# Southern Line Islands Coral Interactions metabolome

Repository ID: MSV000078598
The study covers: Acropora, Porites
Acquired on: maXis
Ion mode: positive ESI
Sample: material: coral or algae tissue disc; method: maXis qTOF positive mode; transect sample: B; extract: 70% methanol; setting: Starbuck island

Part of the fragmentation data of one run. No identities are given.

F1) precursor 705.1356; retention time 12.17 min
ions <- data.frame(mz = c(705.1330, 702.4752, 701.5834, 522.6002, 503.3974, 503.2749, 479.9361, 363.9263, 362.9241, 271.1539, 230.1242, 227.9549, 226.9518, 158.9653, 157.0978, 153.1384, 117.0973, 110.1061),
  RelativeIntensity = c(20, 19, 10, 13, 9, 11, 10, 14, 35, 9, 9, 19, 100, 12, 12, 10, 9, 9))

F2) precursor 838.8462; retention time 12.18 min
ions <- data.frame(mz = c(836.6223, 835.6080, 834.6094, 609.3328, 523.5967, 522.5948, 447.2686, 430.9128, 397.2145, 363.9310, 362.9263, 310.1297, 294.9436, 226.9510, 186.1194, 182.1922, 158.9653, 157.0971),
  RelativeIntensity = c(32, 25, 50, 21, 28, 24, 27, 69, 21, 37, 97, 22, 32, 100, 24, 25, 27, 26))

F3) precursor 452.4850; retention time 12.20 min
ions <- data.frame(mz = c(452.4820, 449.3018, 409.2561, 389.2653, 382.1674, 350.2674, 336.3612, 263.1737, 258.2760, 256.2664, 249.1051, 231.2577, 228.2319, 226.2486, 178.9940, 177.1659, 137.0946, 113.0028),
  RelativeIntensity = c(100, 3, 2, 3, 3, 3, 2, 2, 2, 7, 3, 3, 4, 4, 3, 3, 2, 3))

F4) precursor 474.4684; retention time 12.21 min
ions <- data.frame(mz = c(474.4645, 472.3748, 417.2772, 404.2825, 403.2027, 374.1665, 345.2715, 344.2662, 319.2279, 319.1903, 286.0417, 245.0755, 235.1360, 235.0932, 173.1200, 172.1154, 123.0399, 116.0541),
  RelativeIntensity = c(100, 35, 38, 34, 34, 33, 33, 37, 39, 35, 35, 38, 34, 34, 34, 50, 50, 48))

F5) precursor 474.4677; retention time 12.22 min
ions <- data.frame(mz = c(472.4896, 417.3810, 415.3679, 409.2157, 387.3232, 359.2152, 342.3079, 317.1295, 287.1472, 269.0666, 263.1656, 247.1330, 235.0974, 175.0764, 172.1158, 135.0006, 116.0529, 44.9681),
  RelativeIntensity = c(70, 63, 68, 59, 59, 61, 59, 59, 64, 63, 81, 63, 59, 64, 63, 100, 59, 64))

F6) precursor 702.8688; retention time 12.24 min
ions <- data.frame(mz = c(701.3030, 701.0046, 700.5374, 700.4731, 699.6182, 699.5703, 698.9963, 637.5647, 489.3164, 409.2617, 362.9285, 319.2277, 294.9405, 226.9498, 185.1240, 158.9629, 158.0889, 135.9991),
  RelativeIntensity = c(9, 8, 10, 10, 9, 9, 8, 9, 9, 9, 52, 8, 13, 100, 8, 19, 8, 8))

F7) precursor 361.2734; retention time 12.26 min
ions <- data.frame(mz = c(359.2589, 359.2059, 346.3112, 317.1862, 304.1646, 303.1622, 293.1649, 275.1602, 257.1511, 235.1358, 227.0515, 177.0863, 175.0738, 163.1056, 158.9657, 141.9681, 125.0281, 99.0139),
  RelativeIntensity = c(92, 97, 53, 73, 55, 53, 75, 56, 53, 49, 51, 61, 52, 60, 100, 74, 56, 58))

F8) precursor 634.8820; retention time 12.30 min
ions <- data.frame(mz = c(632.4902, 599.3907, 527.4461, 481.3756, 379.2035, 373.1314, 371.1885, 362.9168, 317.0905, 236.1643, 227.9577, 226.9514, 223.1308, 193.0800, 180.1010, 165.0841, 158.9648, 123.1215),
  RelativeIntensity = c(11, 9, 8, 9, 9, 9, 8, 15, 9, 9, 11, 100, 8, 9, 16, 8, 19, 10))

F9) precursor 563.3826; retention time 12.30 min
ions <- data.frame(mz = c(563.3770, 561.5052, 561.4422, 561.4313, 561.3563, 561.2888, 501.3607, 446.3132, 377.1946, 307.1154, 285.2996, 284.2951, 282.3228, 259.1210, 226.9497, 215.1203, 187.2069, 158.9639),
  RelativeIntensity = c(100, 11, 10, 17, 17, 10, 12, 10, 9, 9, 14, 12, 16, 9, 55, 8, 8, 36))

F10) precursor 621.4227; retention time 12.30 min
ions <- data.frame(mz = c(621.4144, 619.5153, 619.4567, 619.3948, 619.3701, 618.4883, 613.9000, 591.8896, 586.8450, 555.4728, 521.2978, 507.3683, 364.2195, 282.3205, 230.9278, 226.9547, 158.9635, 125.1127),
  RelativeIntensity = c(100, 11, 19, 19, 14, 12, 10, 10, 11, 11, 10, 10, 11, 10, 11, 12, 18, 12))

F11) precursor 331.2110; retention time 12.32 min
ions <- data.frame(mz = c(331.2063, 329.1924, 329.1793, 311.1117, 277.2210, 274.1773, 268.2642, 265.1405, 265.0984, 240.2655, 229.1318, 217.2038, 205.0842, 191.0637, 157.0796, 145.1013, 123.0884, 114.0950),
  RelativeIntensity = c(100, 10, 11, 11, 8, 10, 10, 8, 10, 11, 9, 10, 11, 8, 10, 9, 12, 10))

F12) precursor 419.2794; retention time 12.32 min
ions <- data.frame(mz = c(419.2764, 417.2914, 417.2542, 417.2255, 363.2213, 363.1796, 345.2234, 333.1675, 332.2925, 290.0077, 277.1747, 272.7817, 221.1138, 213.0178, 193.0810, 153.0494, 146.9872, 127.0369),
  RelativeIntensity = c(100, 28, 31, 13, 13, 15, 13, 21, 14, 13, 14, 14, 14, 12, 14, 13, 12, 15))

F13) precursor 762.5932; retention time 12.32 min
ions <- data.frame(mz = c(762.5900, 760.8564, 760.6130, 760.1628, 759.5828, 702.2947, 523.6069, 522.5996, 420.8871, 375.9473, 329.2013, 279.1597, 277.1879, 267.1147, 259.0634, 248.0977, 223.8867, 207.0929),
  RelativeIntensity = c(100, 45, 35, 41, 80, 34, 37, 93, 32, 33, 43, 53, 35, 35, 41, 32, 32, 36))

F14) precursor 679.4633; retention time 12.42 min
ions <- data.frame(mz = c(679.4623, 677.9410, 677.4316, 664.4615, 663.4400, 644.3713, 641.9232, 607.3917, 551.3340, 430.9137, 401.1274, 385.2508, 358.2091, 357.1927, 349.2439, 293.1721, 291.1699, 226.9465),
  RelativeIntensity = c(100, 22, 33, 30, 21, 25, 21, 22, 30, 32, 21, 22, 26, 21, 23, 21, 23, 34))

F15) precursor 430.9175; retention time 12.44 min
ions <- data.frame(mz = c(429.3302, 429.2828, 429.2141, 428.2720, 394.2530, 371.3003, 363.2131, 361.2769, 361.1724, 351.3339, 333.1642, 319.2133, 295.1130, 226.9514, 223.0895, 223.0598, 158.9636, 125.0194),
  RelativeIntensity = c(34, 42, 9, 10, 10, 11, 11, 10, 12, 9, 9, 9, 9, 100, 10, 10, 81, 9))

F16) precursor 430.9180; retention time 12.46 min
ions <- data.frame(mz = c(429.3290, 429.2947, 429.2219, 429.1578, 347.2456, 303.1574, 263.1060, 233.0896, 226.9539, 208.1541, 207.1359, 198.1156, 180.8193, 176.9646, 158.9641, 121.9649, 119.0828, 99.0793),
  RelativeIntensity = c(50, 36, 36, 21, 21, 20, 22, 22, 56, 23, 21, 20, 26, 22, 100, 20, 23, 20))

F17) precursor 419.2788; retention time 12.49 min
ions <- data.frame(mz = c(419.2769, 417.3999, 417.3720, 417.2939, 417.2447, 401.3010, 357.2902, 333.2079, 333.1710, 293.1326, 255.1221, 251.1164, 249.1082, 233.1107, 221.1226, 214.9918, 174.0614, 119.0871),
  RelativeIntensity = c(100, 13, 12, 17, 12, 13, 10, 13, 15, 20, 11, 10, 10, 10, 10, 11, 11, 11))

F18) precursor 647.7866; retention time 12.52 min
ions <- data.frame(mz = c(647.7888, 645.5577, 645.5035, 645.4005, 644.5594, 644.4132, 615.3657, 612.4265, 581.4239, 362.9373, 337.2963, 335.1540, 298.3094, 263.1608, 243.9316, 232.2030, 226.9538, 151.1497),
  RelativeIntensity = c(81, 100, 45, 56, 79, 49, 45, 58, 50, 48, 54, 48, 65, 48, 45, 53, 59, 48))

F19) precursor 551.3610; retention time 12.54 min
ions <- data.frame(mz = c(551.3557, 549.3546, 549.3054, 549.2202, 548.3553, 534.5629, 481.2557, 311.2065, 311.1468, 292.1572, 289.0357, 282.3156, 279.1231, 277.1812, 268.3005, 254.2834, 251.1385, 95.0867),
  RelativeIntensity = c(100, 23, 26, 29, 32, 29, 25, 23, 32, 30, 23, 27, 21, 29, 36, 23, 21, 21))

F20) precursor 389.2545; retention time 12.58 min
ions <- data.frame(mz = c(389.2523, 387.2460, 387.1980, 343.2273, 331.1945, 329.1691, 328.2487, 313.1830, 277.1416, 262.1835, 260.1506, 234.7699, 223.8540, 215.1233, 197.0748, 188.9868, 124.1263, 94.9917),
  RelativeIntensity = c(100, 13, 12, 10, 7, 7, 7, 8, 7, 7, 9, 7, 7, 7, 7, 7, 7, 7))

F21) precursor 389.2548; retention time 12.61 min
ions <- data.frame(mz = c(389.2492, 387.2299, 387.1672, 386.2905, 373.2046, 331.2194, 331.1832, 329.2289, 329.2049, 280.3415, 278.9636, 263.1576, 205.1327, 203.0910, 184.9869, 149.0284, 134.0956, 123.1215),
  RelativeIntensity = c(100, 13, 7, 7, 9, 8, 9, 8, 9, 7, 7, 8, 7, 7, 8, 9, 9, 7))

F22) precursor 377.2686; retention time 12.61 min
ions <- data.frame(mz = c(375.2395, 375.1942, 359.2418, 321.2081, 319.2314, 319.1866, 289.1440, 277.1382, 273.1895, 263.1592, 257.1076, 235.0810, 233.1229, 205.1298, 194.0853, 177.0890, 126.0629, 107.9716),
  RelativeIntensity = c(100, 32, 30, 27, 33, 47, 30, 31, 37, 46, 37, 28, 28, 37, 27, 38, 32, 31))

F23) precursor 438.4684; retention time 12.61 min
ions <- data.frame(mz = c(438.4659, 436.3405, 436.2531, 436.1583, 405.3317, 371.1388, 326.0059, 286.1498, 259.1788, 218.0994, 214.2222, 190.1102, 186.1778, 179.1157, 169.0252, 150.1384, 123.0796, 118.1247),
  RelativeIntensity = c(100, 13, 14, 12, 11, 13, 11, 11, 11, 12, 13, 11, 20, 11, 14, 11, 17, 10))

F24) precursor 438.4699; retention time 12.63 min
ions <- data.frame(mz = c(438.4634, 436.2635, 418.3003, 417.2995, 399.2872, 379.2227, 351.1429, 349.2731, 307.1675, 277.1843, 253.1769, 253.1515, 200.1956, 192.0966, 186.1835, 183.1146, 173.1670, 98.9188),
  RelativeIntensity = c(100, 50, 19, 19, 18, 19, 24, 21, 20, 18, 21, 19, 20, 18, 59, 21, 23, 18))

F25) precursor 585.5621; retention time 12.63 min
ions <- data.frame(mz = c(585.5599, 583.8964, 583.5365, 583.4553, 583.3928, 582.8737, 582.3781, 444.3305, 343.0188, 319.1932, 290.2177, 281.2952, 274.2232, 270.9896, 226.9478, 223.0921, 223.0564, 189.0550),
  RelativeIntensity = c(100, 37, 37, 23, 34, 22, 23, 20, 14, 14, 16, 15, 18, 15, 22, 16, 14, 13))

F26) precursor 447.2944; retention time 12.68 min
ions <- data.frame(mz = c(447.2906, 445.3725, 445.3252, 445.2799, 445.2491, 379.1691, 373.2164, 361.0664, 332.0062, 291.1445, 255.1796, 207.9360, 179.1398, 175.9494, 158.9662, 135.0423, 123.0421, 121.0632),
  RelativeIntensity = c(100, 11, 16, 27, 12, 11, 6, 7, 6, 6, 7, 7, 6, 7, 10, 7, 9, 6))

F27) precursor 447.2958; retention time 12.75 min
ions <- data.frame(mz = c(447.2942, 445.3647, 445.3271, 445.2741, 445.2023, 403.2871, 398.2269, 387.2892, 374.3016, 291.2227, 291.1990, 263.1277, 246.9770, 235.1270, 226.9619, 123.0952, 109.0623, 108.0503),
  RelativeIntensity = c(100, 20, 14, 21, 11, 7, 6, 9, 6, 7, 7, 6, 6, 7, 10, 6, 7, 6))

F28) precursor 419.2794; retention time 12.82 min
ions <- data.frame(mz = c(419.2746, 417.3018, 417.2484, 374.2356, 373.1237, 363.1339, 361.2809, 359.2560, 355.1602, 341.2040, 329.1867, 277.1745, 264.1787, 171.0677, 164.0755, 153.0520, 123.0773, 90.9787),
  RelativeIntensity = c(100, 81, 26, 15, 12, 13, 14, 12, 12, 12, 13, 15, 12, 15, 13, 12, 12, 18))

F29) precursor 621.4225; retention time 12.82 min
ions <- data.frame(mz = c(621.4142, 619.3985, 619.3662, 619.2437, 551.2776, 520.5900, 508.5432, 483.2709, 379.2507, 363.3349, 353.2348, 282.3137, 277.1414, 265.0966, 226.9531, 158.1164, 115.0985, 79.0307),
  RelativeIntensity = c(100, 39, 49, 26, 25, 52, 28, 31, 28, 27, 25, 71, 26, 24, 54, 25, 29, 26))

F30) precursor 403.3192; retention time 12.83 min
ions <- data.frame(mz = c(401.3072, 401.2610, 373.2121, 347.2327, 346.2372, 343.2263, 342.1311, 340.0579, 318.1617, 295.1961, 289.1405, 282.0836, 279.1629, 256.0575, 255.1665, 237.1085, 123.0464, 98.0655),
  RelativeIntensity = c(100, 93, 46, 56, 55, 47, 45, 64, 55, 45, 60, 55, 43, 48, 43, 63, 53, 43))

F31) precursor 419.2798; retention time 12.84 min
ions <- data.frame(mz = c(419.2748, 417.3336, 417.2933, 417.2274, 401.2968, 360.2532, 319.1991, 303.1309, 278.1793, 247.1235, 237.1145, 229.1165, 197.0774, 171.0572, 165.0942, 158.9659, 154.0533, 122.0988),
  RelativeIntensity = c(100, 12, 32, 16, 15, 11, 11, 11, 11, 11, 12, 12, 11, 11, 11, 12, 11, 20))

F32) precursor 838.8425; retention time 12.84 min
ions <- data.frame(mz = c(651.4922, 522.5896, 498.9016, 430.9130, 409.2198, 403.2663, 362.9283, 336.1470, 298.1010, 297.0964, 296.8055, 294.9352, 280.0896, 279.0851, 242.0993, 226.9500, 158.9634, 155.1050),
  RelativeIntensity = c(14, 14, 17, 62, 14, 7, 35, 9, 11, 100, 7, 15, 12, 47, 8, 19, 7, 7))

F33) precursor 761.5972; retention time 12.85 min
ions <- data.frame(mz = c(761.5892, 760.0807, 760.0676, 759.5722, 758.6425, 523.6122, 508.5405, 463.2436, 450.3291, 430.9279, 423.8876, 352.9031, 297.0901, 226.9530, 218.9211, 158.9570, 125.1104, 123.0397),
  RelativeIntensity = c(100, 27, 35, 76, 24, 26, 22, 21, 29, 24, 21, 25, 29, 66, 27, 29, 22, 32))

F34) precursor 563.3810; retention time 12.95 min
ions <- data.frame(mz = c(563.3777, 561.4666, 561.4205, 561.3686, 561.3493, 561.3364, 525.3519, 472.4182, 450.2751, 349.1920, 336.9276, 288.0421, 284.2931, 282.3135, 281.1689, 226.9514, 158.9629, 153.0523),
  RelativeIntensity = c(93, 13, 14, 16, 21, 27, 15, 15, 14, 14, 13, 13, 26, 39, 12, 100, 45, 17))

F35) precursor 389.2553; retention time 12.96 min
ions <- data.frame(mz = c(389.2523, 387.2325, 331.2526, 329.2416, 303.2321, 284.0259, 283.1580, 277.1394, 273.1829, 264.1238, 253.1359, 203.1080, 178.9985, 166.0804, 149.0186, 135.0862, 105.9543, 99.0813),
  RelativeIntensity = c(100, 17, 6, 7, 6, 7, 6, 7, 6, 7, 7, 7, 6, 7, 6, 8, 6, 8))

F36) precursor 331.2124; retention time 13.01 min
ions <- data.frame(mz = c(331.2075, 329.2131, 329.1618, 314.1772, 289.2120, 288.1602, 274.1182, 273.1634, 229.1139, 210.1230, 205.0502, 196.9827, 177.0892, 175.0951, 152.8061, 144.0796, 95.0868, 67.0651),
  RelativeIntensity = c(100, 15, 13, 13, 15, 13, 16, 15, 14, 17, 11, 11, 13, 14, 14, 13, 17, 14))

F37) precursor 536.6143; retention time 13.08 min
ions <- data.frame(mz = c(536.6069, 534.6036, 534.3682, 534.3331, 533.5425, 533.3530, 519.2814, 489.3512, 479.2421, 473.3520, 333.1016, 282.3099, 268.3035, 257.2722, 256.2652, 247.9720, 165.1223, 124.1172),
  RelativeIntensity = c(100, 10, 14, 19, 15, 14, 9, 13, 14, 10, 12, 13, 10, 11, 29, 13, 9, 10))

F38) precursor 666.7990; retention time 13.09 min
ions <- data.frame(mz = c(664.4436, 664.4080, 663.4255, 643.7689, 575.0910, 566.8870, 529.4587, 498.9049, 380.2231, 379.2961, 325.0035, 301.7151, 266.8671, 226.9513, 203.1616, 195.0984, 185.1346, 175.1342),
  RelativeIntensity = c(29, 34, 37, 29, 32, 31, 27, 34, 30, 32, 27, 27, 29, 100, 27, 29, 32, 30))

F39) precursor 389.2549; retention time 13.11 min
ions <- data.frame(mz = c(387.2288, 376.7808, 363.1791, 357.1996, 329.1926, 327.2177, 319.2203, 319.1741, 287.1908, 277.1445, 252.2023, 252.0917, 216.9279, 184.1205, 181.1269, 178.9796, 176.1128, 144.9814),
  RelativeIntensity = c(89, 77, 81, 89, 74, 79, 72, 74, 95, 70, 81, 89, 74, 82, 100, 82, 86, 72))

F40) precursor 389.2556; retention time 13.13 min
ions <- data.frame(mz = c(389.2516, 333.1909, 329.1614, 325.0972, 295.1859, 278.8072, 253.1105, 251.1258, 249.1081, 233.1167, 233.0043, 219.8518, 215.1232, 179.1396, 177.1075, 162.9379, 137.1552, 123.0366),
  RelativeIntensity = c(100, 11, 10, 14, 13, 11, 11, 12, 10, 10, 11, 10, 10, 10, 13, 10, 10, 15))

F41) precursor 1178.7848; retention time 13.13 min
ions <- data.frame(mz = c(1012.7798, 906.8206, 770.8465, 702.8710, 670.3850, 634.8995, 566.8873, 522.5991, 458.2538, 442.1936, 438.4848, 430.9086, 420.8649, 323.1873, 270.9734, 226.9504, 219.0292, 213.1107),
  RelativeIntensity = c(27, 82, 59, 36, 26, 53, 43, 77, 26, 30, 30, 69, 29, 28, 28, 100, 29, 30))

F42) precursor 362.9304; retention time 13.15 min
ions <- data.frame(mz = c(361.2589, 361.2253, 307.1572, 305.2138, 303.2489, 287.1270, 278.1728, 235.1328, 235.1084, 227.9492, 226.9552, 223.0892, 179.1449, 158.9641, 139.0896, 112.9329, 90.9958, 90.9749),
  RelativeIntensity = c(14, 29, 16, 17, 14, 15, 14, 15, 16, 13, 35, 15, 16, 100, 14, 13, 13, 30))

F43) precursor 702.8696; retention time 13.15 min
ions <- data.frame(mz = c(522.6005, 498.9060, 430.9116, 362.9263, 294.9363, 227.9537, 226.9511, 203.0228, 158.9634, 149.1134),
  RelativeIntensity = c(2, 4, 13, 40, 10, 2, 100, 2, 11, 2))

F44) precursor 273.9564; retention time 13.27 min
ions <- data.frame(mz = c(271.0421, 266.9356, 262.1349, 204.1701, 185.1239, 177.9348, 174.9000, 170.9404, 158.9271, 158.8882, 140.9143, 140.1031, 132.9089, 123.0817, 121.1528, 114.9149, 112.9308, 112.8996),
  RelativeIntensity = c(35, 33, 31, 35, 34, 31, 42, 30, 100, 31, 69, 38, 31, 32, 39, 35, 39, 38))

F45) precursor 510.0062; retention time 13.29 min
ions <- data.frame(mz = c(508.3279, 508.2644, 507.2889, 452.4689, 428.9017, 423.4288, 411.9903, 405.4115, 372.7008, 364.8844, 352.8981, 337.0804, 304.8835, 263.1251, 258.9319, 230.8914, 218.1316, 188.1066),
  RelativeIntensity = c(100, 73, 64, 67, 89, 94, 82, 83, 74, 67, 82, 70, 76, 65, 71, 71, 83, 85))

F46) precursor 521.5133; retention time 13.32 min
ions <- data.frame(mz = c(507.9985, 498.5255, 497.3042, 495.1583, 489.5011, 486.9723, 483.8195, 470.8439, 460.5059, 443.5001, 442.4891, 441.1392, 420.7421, 403.1104, 386.4739, 339.9733, 265.1143, 217.1127),
  RelativeIntensity = c(100, 62, 62, 56, 54, 60, 58, 60, 60, 61, 74, 61, 54, 100, 53, 54, 61, 72))

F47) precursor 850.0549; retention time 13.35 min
ions <- data.frame(mz = c(850.0546, 809.0030, 807.9994, 756.2869, 739.7551, 725.8168, 721.6885, 713.6000, 705.7687, 662.9021, 660.9971, 637.1704, 585.8276, 502.8498, 454.2867, 418.1942, 385.2344, 107.9652),
  RelativeIntensity = c(20, 15, 100, 15, 18, 25, 20, 28, 18, 21, 14, 20, 20, 19, 15, 17, 28, 19))

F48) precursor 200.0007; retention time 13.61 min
ions <- data.frame(mz = c(177.9720, 174.9842, 166.9330, 158.9688, 156.9946, 153.9471, 141.9609, 140.9605, 138.9816, 138.9568, 134.9936, 125.9377, 123.9577, 122.9477, 120.9526, 106.9955, 96.9424, 85.0436),
  RelativeIntensity = c(29, 37, 42, 100, 36, 32, 27, 71, 36, 31, 32, 32, 33, 87, 49, 36, 36, 31))

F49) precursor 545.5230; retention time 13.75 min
ions <- data.frame(mz = c(509.4898, 508.5117, 507.9904, 507.4970, 500.4831, 499.0006, 498.4930, 495.4598, 489.4838, 481.4804, 480.4852, 479.9749, 476.7578, 451.5297, 451.4884, 442.4762, 407.4942, 397.4799),
  RelativeIntensity = c(81, 27, 28, 40, 28, 50, 100, 26, 55, 26, 48, 29, 26, 28, 30, 60, 29, 26))

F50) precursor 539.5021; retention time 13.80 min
ions <- data.frame(mz = c(520.5251, 508.4948, 507.9979, 507.4996, 499.5383, 498.9990, 498.4959, 491.3611, 489.9812, 489.8842, 489.4845, 480.9817, 480.4808, 451.4902, 442.4844, 424.4764, 395.4867, 368.9598),
  RelativeIntensity = c(16, 18, 29, 100, 18, 17, 97, 18, 25, 21, 28, 39, 43, 31, 56, 27, 25, 16))

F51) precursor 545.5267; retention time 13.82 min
ions <- data.frame(mz = c(526.9704, 516.5096, 507.4962, 499.4954, 498.9848, 498.4890, 482.4895, 481.9650, 480.4709, 463.5348, 451.4834, 442.4892, 424.4713, 397.4796, 395.4858, 365.3787, 330.4118, 315.7025),
  RelativeIntensity = c(26, 27, 54, 36, 34, 67, 26, 26, 27, 26, 100, 43, 29, 28, 26, 26, 25, 25))

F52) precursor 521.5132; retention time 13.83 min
ions <- data.frame(mz = c(510.0031, 507.5563, 507.5024, 504.7398, 498.4965, 490.0033, 480.9825, 479.1117, 453.9943, 451.4891, 450.2194, 442.4908, 441.8043, 433.4893, 426.3752, 424.4739, 424.3508, 395.4838),
  RelativeIntensity = c(33, 25, 84, 27, 100, 27, 38, 25, 27, 38, 33, 96, 27, 26, 25, 35, 27, 50))

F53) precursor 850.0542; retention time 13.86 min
ions <- data.frame(mz = c(850.0544, 810.0354, 809.9910, 808.9891, 807.9974, 807.9012, 734.8107, 687.3474, 685.6682, 666.8594, 630.6913, 571.7219, 506.7183, 492.7963, 403.7542, 331.1359, 135.0607, 110.0976),
  RelativeIntensity = c(11, 9, 7, 21, 100, 7, 9, 6, 7, 6, 8, 9, 7, 10, 8, 9, 9, 6))

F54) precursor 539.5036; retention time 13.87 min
ions <- data.frame(mz = c(518.9950, 516.4974, 509.9908, 509.4729, 508.5056, 507.9992, 507.4987, 498.9942, 498.4922, 489.4951, 480.9959, 480.4863, 455.9898, 451.4941, 442.4801, 424.4718, 404.0941, 395.9931),
  RelativeIntensity = c(14, 26, 16, 22, 26, 22, 77, 47, 100, 30, 15, 27, 16, 58, 40, 34, 14, 16))

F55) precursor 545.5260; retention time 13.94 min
ions <- data.frame(mz = c(527.5187, 526.9886, 508.7899, 507.4933, 500.4871, 498.9966, 498.5021, 481.5105, 480.9759, 480.4796, 451.4962, 433.4807, 424.4844, 386.9787, 368.9903, 320.9794, 165.1069, 113.9588),
  RelativeIntensity = c(32, 41, 35, 58, 38, 39, 100, 36, 58, 39, 32, 39, 36, 42, 31, 40, 43, 33))
